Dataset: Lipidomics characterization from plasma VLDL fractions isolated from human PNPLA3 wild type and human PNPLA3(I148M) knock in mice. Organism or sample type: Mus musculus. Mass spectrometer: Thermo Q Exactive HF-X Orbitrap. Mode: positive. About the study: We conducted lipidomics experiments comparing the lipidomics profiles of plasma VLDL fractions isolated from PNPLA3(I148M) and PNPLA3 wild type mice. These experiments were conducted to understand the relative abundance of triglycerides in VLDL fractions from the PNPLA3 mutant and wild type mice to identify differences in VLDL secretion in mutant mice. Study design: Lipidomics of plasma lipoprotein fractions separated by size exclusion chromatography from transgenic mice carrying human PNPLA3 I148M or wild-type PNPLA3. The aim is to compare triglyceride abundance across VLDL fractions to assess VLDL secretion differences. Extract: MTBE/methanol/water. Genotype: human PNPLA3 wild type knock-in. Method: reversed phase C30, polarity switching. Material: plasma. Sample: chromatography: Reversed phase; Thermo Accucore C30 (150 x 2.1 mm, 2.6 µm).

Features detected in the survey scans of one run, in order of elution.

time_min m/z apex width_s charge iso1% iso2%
16.40 279.158 1.3e5 27 - - -
16.40 228.117 1.3e5 21 - - -
16.40 726.611 1.3e5 20 - - -
16.40 267.193 1.2e5 7 - - -
16.40 340.332 1.2e5 25 - - -
16.41 505.509 5.8e5 175 - - -
16.41 606.602 1.3e5 16 - - -
16.41 531.525 1.3e5 20 - - -
16.43 372.280 1.4e5 26 - - -
16.43 407.335 1.2e5 7 - - -
16.44 606.510 3.7e5 6 1 49 -
16.44 369.351 3.7e5 6 - - -
16.44 506.473 3.5e5 13 - - -
16.44 611.466 1.7e5 4 - - -
16.44 228.146 1.3e5 22 - - -
16.46 588.556 3.0e5 10 1 33 -
16.46 452.358 1.5e5 121 - - -
16.46 546.286 1.2e5 25 - - -
16.46 241.070 1.2e5 13 - - -
16.49 593.512 1.7e5 8 - - -
16.49 338.217 1.4e5 53 - - -
16.50 507.475 1.6e5 14 - - -
16.52 297.167 1.6e5 242 - - -
16.53 257.136 1.9e5 409 - - -
16.54 233.079 3.3e5 444 - - -
16.54 274.201 1.6e5 19 - - -
16.54 313.996 1.6e5 92 - - -
16.54 297.203 1.5e5 79 - - -
16.54 216.146 1.3e5 46 - - -
16.56 506.513 2.1e5 173 - - -
16.56 337.160 1.2e5 15 - - -
16.56 409.255 1.2e5 9 - - -
16.57 277.069 1.6e5 60 - - -
16.59 648.572 3.4e5 9 1 55 -
16.59 224.150 1.6e5 219 - - -
16.59 261.196 1.2e5 26 - - -
16.59 531.525 1.2e5 4 - - -
16.59 667.663 1.1e5 19 - - -
16.60 295.224 1.4e5 24 - - -
16.63 773.653 2.5e5 11 1 39 -
16.63 610.519 1.7e5 11 - - -
16.63 508.491 1.4e5 28 - - -
16.63 279.158 1.2e5 11 - - -
16.63 355.245 1.1e5 8 - - -
16.65 341.157 1.3e5 48 - - -
16.68 240.171 1.5e5 48 - - -
16.68 353.230 1.3e5 9 - - -
16.68 409.198 1.2e5 29 - - -
16.69 638.572 3.2e5 6 1 60 -
16.69 277.202 1.4e5 21 - - -
16.69 381.340 1.2e5 25 - - -
16.71 795.611 1.9e5 6 - - -
16.71 643.528 1.6e5 5 - - -
16.71 726.611 1.5e5 57 - - -
16.71 592.568 1.3e5 17 - - -
16.72 751.633 1.2e5 16 - - -
16.74 764.640 3.2e5 12 1 52 -
16.74 790.653 1.6e5 7 - - -
16.74 246.120 1.5e5 50 - - -
16.75 309.167 1.3e5 27 - - -
16.76 769.595 2.6e5 12 1 61 -
16.76 744.673 1.8e5 192 - - -
16.76 210.160 1.8e5 269 - - -
16.76 373.183 1.4e5 23 - - -
16.78 668.618 1.3e5 26 - - -
16.82 606.602 1.5e5 18 - - -
16.82 331.209 1.3e5 30 - - -
16.84 799.669 2.5e5 10 - - -
16.84 806.606 1.9e5 6 1 60 -
16.84 689.644 1.4e5 29 - - -
16.84 513.420 1.3e5 13 - - -
16.85 245.172 1.5e5 70 - - -
16.85 209.165 1.3e5 11 - - -
16.85 365.192 1.2e5 34 - - -
16.87 323.219 1.5e5 56 - - -
16.87 381.340 1.4e5 10 - - -
16.87 740.579 1.2e5 17 - - -
16.88 309.131 1.4e5 28 - - -
16.88 293.209 1.3e5 84 - - -
16.88 220.935 1.3e5 41 - - -
16.88 800.672 1.3e5 7 - - -
16.88 337.160 1.2e5 15 - - -
16.88 343.246 1.1e5 5 - - -
16.90 453.325 1.7e5 266 - - -
16.90 429.319 1.4e5 15 - - -
16.90 1072.943 1.2e5 21 - - -
16.90 333.240 1.2e5 18 - - -
16.91 311.145 1.4e5 13 - - -
16.91 286.238 1.3e5 14 - - -
16.91 541.451 1.3e5 22 - - -
16.91 240.153 1.2e5 4 - - -
16.91 335.219 1.1e5 19 - - -
16.94 381.149 1.3e5 45 - - -
16.94 266.148 1.3e5 51 - - -
16.96 203.150 1.3e5 17 - - -
16.96 282.117 1.2e5 37 - - -
16.96 274.201 1.2e5 23 - - -
16.96 759.674 1.2e5 25 - - -
16.97 933.271 4.0e5 5 1 78 65
16.97 959.286 2.8e5 4 - - -
16.97 287.147 1.7e5 116 - - -
16.97 390.298 1.7e5 80 - - -
16.97 293.270 1.5e5 139 - - -
16.97 748.521 1.3e5 36 - - -
16.97 637.625 1.3e5 115 - - -
16.99 960.286 3.0e5 5 1 83 -
16.99 978.297 2.1e5 4 1 82 -
16.99 977.298 2.1e5 4 - - -
16.99 770.690 1.7e5 42 - - -
16.99 340.332 1.6e5 32 - - -
16.99 215.175 1.4e5 70 - - -
16.99 987.895 1.3e5 7 - - -
16.99 409.255 1.3e5 29 - - -
17.00 224.934 1.3e5 37 - - -
17.01 835.667 3.0e5 10 1 51 -
17.01 824.654 1.3e5 9 - - -
17.01 341.112 1.2e5 15 - - -
17.01 364.305 1.2e5 18 - - -
17.03 255.145 1.6e5 126 - - -
17.03 295.249 1.4e5 48 - - -
17.03 223.070 1.4e5 67 - - -
17.03 277.069 1.3e5 20 - - -
17.03 430.364 1.3e5 63 - - -
17.03 235.192 1.2e5 13 - - -
17.04 315.123 1.5e5 33 - - -
17.04 248.187 1.4e5 38 - - -
17.06 331.209 1.6e5 29 - - -
17.06 494.476 1.3e5 18 - - -
17.07 292.014 1.2e5 6 - - -
17.09 496.385 1.4e5 123 - - -
17.09 1000.902 1.3e5 9 - - -
17.09 373.183 1.3e5 6 - - -
17.09 209.165 1.2e5 11 - - -
17.10 552.478 5.2e5 11 - - -
17.10 307.249 1.4e5 59 - - -
17.10 281.234 1.2e5 4 - - -
17.10 339.214 1.2e5 20 - - -
17.12 754.695 2.0e5 7 - - -
17.12 728.679 1.5e5 4 - - -
17.12 513.420 1.3e5 11 - - -
17.13 961.831 4.7e5 7 1 54 -
17.13 939.850 4.2e5 6 1 60 -
17.13 729.689 2.7e5 7 1 65 -
17.13 782.606 2.6e5 6 1 52 -
17.13 919.881 1.6e5 4 - - -
17.13 229.105 1.5e5 22 - - -
17.13 723.515 1.4e5 92 - - -
17.13 295.224 1.3e5 19 - - -
17.13 798.720 1.2e5 9 - - -
17.15 558.488 5.1e5 11 - - -
17.15 553.481 2.2e5 10 - - -
17.15 790.632 1.7e5 10 - - -
17.15 665.599 1.4e5 13 - - -
17.15 419.315 1.2e5 6 - - -
17.16 810.684 2.3e5 5 - - -
17.16 549.484 2.2e5 18 - - -
17.18 243.156 2.5e5 345 - - -
17.18 203.150 1.4e5 17 - - -
17.18 283.070 1.2e5 24 - - -
17.19 226.174 5.4e5 431 - - -
17.19 659.514 1.6e5 93 - - -
17.19 227.212 1.6e5 29 - - -
17.19 557.446 1.5e5 93 - - -
17.19 381.340 1.4e5 25 - - -
17.19 279.158 1.3e5 23 - - -
17.19 215.176 1.3e5 16 - - -
17.19 341.157 1.3e5 10 - - -
17.19 294.228 1.2e5 16 - - -
17.19 716.552 1.2e5 7 - - -
17.19 216.146 1.2e5 19 - - -
17.20 214.050 2.1e5 312 - - -
17.20 281.172 1.7e5 40 - - -
17.20 668.618 1.5e5 28 - - -
17.20 413.324 1.5e5 15 - - -
17.20 249.156 1.3e5 77 - - -
17.20 309.167 1.3e5 14 - - -
17.22 809.651 1.5e5 5 - - -
17.23 384.347 1.7e5 273 - - -
17.23 293.172 1.4e5 13 - - -
17.23 220.935 1.3e5 12 - - -
17.23 340.332 1.3e5 18 - - -
17.23 341.230 1.2e5 8 - - -
17.23 335.219 1.2e5 5 - - -
17.23 245.172 1.1e5 7 - - -
17.25 241.070 1.3e5 47 - - -
17.26 305.029 1.8e5 250 - - -
17.26 277.202 1.5e5 15 - - -
17.26 263.187 1.3e5 57 - - -
17.26 513.420 1.3e5 15 - - -
17.28 508.491 1.5e5 46 - - -
17.28 546.286 1.5e5 36 - - -
17.28 235.192 1.3e5 9 - - -
17.28 429.319 1.3e5 20 - - -
17.28 217.120 1.1e5 8 - - -
17.29 647.627 1.7e5 35 - - -
17.31 271.176 1.2e5 18 - - -
17.32 430.364 1.3e5 11 - - -
17.34 494.476 1.3e5 25 - - -
17.34 207.149 1.2e5 17 - - -
17.35 364.306 1.3e5 10 - - -
